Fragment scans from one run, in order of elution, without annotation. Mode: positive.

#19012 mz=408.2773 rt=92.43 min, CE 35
147.028, 24
178.000, 11
217.163, 11
227.095, 15
281.138, 18
285.872, 15
287.050, 91
331.159, 14
341.409, 26
348.262, 14
355.029, 25
359.301, 34
390.052, 100
390.834, 60

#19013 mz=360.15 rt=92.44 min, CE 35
135.031, 8
163.041, 10
229.064, 4
239.816, 5
251.258, 33
265.288, 15
283.352, 5
289.051, 13
306.754, 9
315.235, 5
324.297, 21
325.069, 100
341.266, 65
342.228, 80

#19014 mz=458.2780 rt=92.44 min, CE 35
161.163, 18
161.803, 17
168.081, 19
205.758, 13
256.113, 23
343.326, 18
353.008, 14
386.183, 42
412.251, 18
413.394, 14
414.335, 23
439.502, 88
440.291, 100
441.174, 16

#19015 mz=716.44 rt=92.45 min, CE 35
315.690, 5
373.219, 6
595.232, 12
611.029, 7
651.353, 4
699.238, 100
700.404, 9

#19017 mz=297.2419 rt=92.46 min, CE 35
197.078, 7
239.144, 13
255.211, 6
279.131, 100

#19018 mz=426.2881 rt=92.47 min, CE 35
151.129, 7
161.142, 7
181.182, 6
281.280, 7
318.809, 11
336.371, 50
339.418, 28
351.141, 8
366.175, 10
379.307, 6
385.471, 6
390.379, 12
408.167, 100
409.257, 19

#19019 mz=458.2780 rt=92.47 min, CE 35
154.855, 16
169.885, 21
203.035, 11
249.257, 24
269.178, 14
276.744, 23
363.892, 8
394.161, 10
401.963, 16
414.121, 21
427.471, 11
440.055, 100
441.323, 17
443.186, 26

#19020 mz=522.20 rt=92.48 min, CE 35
306.034, 15
342.659, 25
473.272, 27
482.490, 25
486.997, 56
504.596, 100

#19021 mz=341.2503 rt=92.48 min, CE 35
137.097, 5
301.107, 7
307.147, 6
325.249, 100

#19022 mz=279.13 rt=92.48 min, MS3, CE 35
84.917, 20
95.029, 20
108.810, 21
110.957, 19
155.064, 17
169.067, 47
182.993, 25
203.246, 26
205.027, 17
217.056, 16
221.316, 57
237.202, 42
243.216, 34
261.306, 100

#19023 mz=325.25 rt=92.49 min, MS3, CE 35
120.982, 5
131.166, 7
139.932, 5
156.897, 9
171.137, 15
180.731, 4
196.971, 6
241.388, 5
247.283, 16
269.265, 5
279.332, 9
283.110, 5
297.185, 4
307.157, 100

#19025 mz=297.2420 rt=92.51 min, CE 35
196.988, 7
239.114, 10
279.201, 100

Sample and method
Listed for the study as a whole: food metagenome, blank sample
Mass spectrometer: LTQ-FT (Thermo Fisher Scientific)
This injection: food: Honey; organism: food metagenome
Dataset: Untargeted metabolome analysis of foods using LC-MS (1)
